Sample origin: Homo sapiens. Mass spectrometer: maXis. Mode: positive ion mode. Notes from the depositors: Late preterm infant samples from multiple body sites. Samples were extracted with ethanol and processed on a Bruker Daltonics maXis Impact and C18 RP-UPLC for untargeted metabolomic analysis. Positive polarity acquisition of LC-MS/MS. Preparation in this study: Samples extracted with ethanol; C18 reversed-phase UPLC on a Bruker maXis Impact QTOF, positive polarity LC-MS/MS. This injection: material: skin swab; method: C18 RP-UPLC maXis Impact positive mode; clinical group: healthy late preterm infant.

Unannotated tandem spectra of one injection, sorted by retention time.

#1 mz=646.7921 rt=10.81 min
strong (>30%): 337.107 447.296 621.419
medium (5-30%): 203.091 389.246 438.287 467.311 496.335 505.337 563.384

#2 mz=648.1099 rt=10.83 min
strong (>30%): 648.110
medium (5-30%): 337.108
weak (<5%): 174.073 389.254 438.288 447.289 505.337 525.351 563.384 621.428

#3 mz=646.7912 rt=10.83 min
strong (>30%): 203.096 337.106 380.250 389.253 438.288 447.295 467.312 505.339 563.379 621.414

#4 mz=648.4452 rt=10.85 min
strong (>30%): 648.444
medium (5-30%): 337.108
weak (<5%): 338.111 380.251 389.253 438.290 447.294 467.311 505.337 621.427

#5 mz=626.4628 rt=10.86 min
strong (>30%): 623.035
medium (5-30%): 117.093 175.134 541.008 623.381 624.039
weak (<5%): 87.045 99.082 478.993

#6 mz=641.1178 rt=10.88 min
strong (>30%): 380.251 389.254 409.269 438.291 438.793 447.296 467.313 496.334 505.340 563.378

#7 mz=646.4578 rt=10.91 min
strong (>30%): 155.080 174.073 337.106 389.254 409.271 447.298 467.313 496.335 505.336 621.424

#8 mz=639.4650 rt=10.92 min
strong (>30%): 351.226 380.248 389.252 409.269 438.290 438.793 447.297 467.313 496.332 505.336

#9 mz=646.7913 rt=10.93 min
strong (>30%): 174.072 337.107 389.255 409.268 438.288 447.295 467.309 505.336 563.380 621.417

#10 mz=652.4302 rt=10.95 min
strong (>30%): 337.108 648.779 649.113 649.451
medium (5-30%): 174.072 338.112 423.199 505.339 648.446 649.781

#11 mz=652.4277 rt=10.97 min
strong (>30%): 337.106 648.780 649.112 649.447
medium (5-30%): 338.106 563.372 621.425 648.443 649.784 650.109

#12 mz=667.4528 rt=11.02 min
strong (>30%): 667.456
medium (5-30%): 409.266 447.299 496.324 621.417
weak (<5%): 232.119 380.253 389.251 438.289 505.332

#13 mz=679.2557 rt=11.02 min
strong (>30%): 337.106 365.139
medium (5-30%): 288.880 290.878 338.109 366.141 367.149 677.404

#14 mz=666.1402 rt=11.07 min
strong (>30%): 389.259 409.267 438.293 447.298 467.311 496.332 496.834 505.340 621.422 663.468

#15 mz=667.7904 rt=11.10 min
strong (>30%): 667.791
weak (<5%): 174.073 389.255 409.270 438.290 447.294 467.309 496.333 505.339 621.424

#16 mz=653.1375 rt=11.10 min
strong (>30%): 117.092 337.108
medium (5-30%): 108.088 137.108 166.129 175.133 233.175 338.108 447.294 505.339

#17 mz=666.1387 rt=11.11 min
strong (>30%): 175.134 380.246 389.251 409.269 438.290 447.293 467.310 467.814 496.330 563.378

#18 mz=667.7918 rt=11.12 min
strong (>30%): 667.792
medium (5-30%): 621.422
weak (<5%): 380.249 389.254 409.265 447.298 467.310 467.809 505.339 563.381

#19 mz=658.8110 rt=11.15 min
strong (>30%): 117.091 380.245 389.252 409.270 409.768 438.292 447.295 467.312 496.332 505.334

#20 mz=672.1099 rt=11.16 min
strong (>30%): 668.462 668.792
medium (5-30%): 175.072 249.067 365.148 423.192 505.334 563.377 668.127 669.133

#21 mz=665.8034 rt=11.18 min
strong (>30%): 380.250 389.251 409.269 438.290 447.293 467.311 496.331 505.336 563.382 621.419

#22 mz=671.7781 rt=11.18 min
strong (>30%): 668.126 668.459 668.795
medium (5-30%): 667.790 669.131 669.447

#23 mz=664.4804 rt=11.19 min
strong (>30%): 389.253 409.269 409.770 438.290 438.791 447.296 467.313 505.337 563.380 621.421

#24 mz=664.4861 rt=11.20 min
strong (>30%): 117.092 380.247 389.255 409.269 438.291 438.795 447.295 467.311 505.338 621.423

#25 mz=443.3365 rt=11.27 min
strong (>30%): 352.680 353.682 443.336
medium (5-30%): 264.100 333.106 353.184 354.185 354.684 389.170 441.323

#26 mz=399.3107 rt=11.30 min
strong (>30%): 399.310
medium (5-30%): 352.680
weak (<5%): 247.931 353.187 353.683 397.297

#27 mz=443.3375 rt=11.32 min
strong (>30%): 443.337
medium (5-30%): 352.682 353.181 353.679 389.168
weak (<5%): 441.313

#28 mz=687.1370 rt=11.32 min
strong (>30%): 687.139
medium (5-30%): 447.298 467.310 496.333 679.467
weak (<5%): 389.255 496.835 505.336 563.377 621.423

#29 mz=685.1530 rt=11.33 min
strong (>30%): 273.189 389.256 409.272 438.291 496.337 505.337 525.352 563.376 621.414 679.462

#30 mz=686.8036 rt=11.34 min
strong (>30%): 686.805
medium (5-30%): 389.255 409.271 438.291 447.294 467.311 563.382
weak (<5%): 351.227 496.330 621.424

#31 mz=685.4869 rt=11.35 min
strong (>30%): 117.092 389.256 409.272 409.771 438.294 447.292 467.313 496.328 621.418 679.466

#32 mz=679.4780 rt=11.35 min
strong (>30%): 337.106 365.138
medium (5-30%): 366.142 389.256 409.271 438.292 447.292 467.311 525.354 677.122

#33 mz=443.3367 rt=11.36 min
strong (>30%): 443.337
medium (5-30%): 179.068 352.682 353.677 354.180 399.238 441.322
weak (<5%): 353.193

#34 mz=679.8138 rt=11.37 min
strong (>30%): 337.109 365.138 366.143 409.270
medium (5-30%): 380.247 389.258 438.292 447.298 467.309 496.335

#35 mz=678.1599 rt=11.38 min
strong (>30%): 337.107 365.138
medium (5-30%): 366.144 380.246 389.255 409.268 438.291 447.293 467.317 505.340

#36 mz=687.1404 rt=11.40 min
strong (>30%): 687.139
medium (5-30%): 409.270 447.295 467.314 496.329 505.337 679.461
weak (<5%): 438.290 525.355 621.418

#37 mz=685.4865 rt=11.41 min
strong (>30%): 380.245 389.254 409.268 409.770 438.290 447.295 467.311 505.338 563.375 679.464

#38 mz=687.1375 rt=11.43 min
strong (>30%): 687.139
medium (5-30%): 409.269
weak (<5%): 380.247 389.255 438.289 447.296 467.313 496.333 621.421 679.462

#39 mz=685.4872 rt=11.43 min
strong (>30%): 380.247 389.255 409.268 409.769 438.290 447.295 467.307 505.336 621.419 679.463

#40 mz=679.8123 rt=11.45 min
strong (>30%): 117.092 337.107 365.138 380.250 389.253 409.269 438.292 447.293 467.312 496.333

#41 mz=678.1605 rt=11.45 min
strong (>30%): 337.108 365.137 380.248 389.252 409.268 438.292 447.297 467.310 496.335 525.351

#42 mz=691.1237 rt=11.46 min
strong (>30%): 687.473 687.807 688.141
medium (5-30%): 687.140 688.480
weak (<5%): 174.074 679.474 688.810

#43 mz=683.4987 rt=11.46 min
strong (>30%): 380.249 389.255 409.267 438.291 447.295 467.310 496.330 505.338 621.421 679.463

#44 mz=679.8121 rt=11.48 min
strong (>30%): 337.106 365.138 380.248 409.269 438.290 447.294 467.309 496.331 525.354 563.381

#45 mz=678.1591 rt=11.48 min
strong (>30%): 337.108 365.138 380.248 409.268 438.292 467.311 496.333
medium (5-30%): 371.237 389.255 447.294

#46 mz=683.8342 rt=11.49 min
strong (>30%): 380.247 409.270 438.288 438.793 447.295 467.812 496.833 505.337 621.420 679.462

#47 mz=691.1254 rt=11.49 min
strong (>30%): 687.473 687.806 688.142
medium (5-30%): 687.136 688.480
weak (<5%): 563.371 688.807

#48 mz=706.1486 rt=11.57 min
strong (>30%): 365.137 706.151
medium (5-30%): 261.123 366.143 380.258 438.292 496.337 525.338 621.422
weak (<5%): 475.301

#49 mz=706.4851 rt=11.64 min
strong (>30%): 706.485
medium (5-30%): 365.138 366.141 409.267 467.313 505.341
weak (<5%): 380.249 389.256 525.352 563.383

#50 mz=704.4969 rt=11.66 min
strong (>30%): 365.138 409.270
medium (5-30%): 175.132 380.250 438.294 467.812 496.329 505.337 621.422 679.462

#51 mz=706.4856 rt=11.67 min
strong (>30%): 706.486
medium (5-30%): 365.137 366.140 447.293 467.315 496.834 679.465
weak (<5%): 117.093 438.286 505.335

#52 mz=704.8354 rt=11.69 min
strong (>30%): 365.137 389.253 409.267 438.291 447.298 525.354
medium (5-30%): 117.092 505.338 621.423 679.461

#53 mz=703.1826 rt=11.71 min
strong (>30%): 186.124 365.139 389.253 409.268 438.294 447.294 467.310 505.332 525.352 679.462

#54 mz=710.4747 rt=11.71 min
strong (>30%): 706.819 707.153
medium (5-30%): 365.138 366.140 706.483 707.490 707.821 708.160

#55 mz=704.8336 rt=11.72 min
strong (>30%): 365.138 389.254 409.269 438.291 447.295 496.329 505.338 525.357 563.379 679.464

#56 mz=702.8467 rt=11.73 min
strong (>30%): 365.137 380.248 409.266 438.288 447.293 467.312 467.812 496.331 621.421 679.459

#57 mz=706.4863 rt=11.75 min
strong (>30%): 706.485
medium (5-30%): 365.137 380.247 409.269 438.290 447.294 467.313 496.330
weak (<5%): 505.340 621.424

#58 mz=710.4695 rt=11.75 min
strong (>30%): 706.820 707.152
medium (5-30%): 365.139 366.138 706.486 707.488 707.822

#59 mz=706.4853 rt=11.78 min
strong (>30%): 706.485
medium (5-30%): 365.137 409.268 438.290 467.309
weak (<5%): 438.794 447.292 496.332 621.416 679.466

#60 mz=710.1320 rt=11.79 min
strong (>30%): 706.484 706.819 707.153
medium (5-30%): 365.138 706.150 707.487 707.821
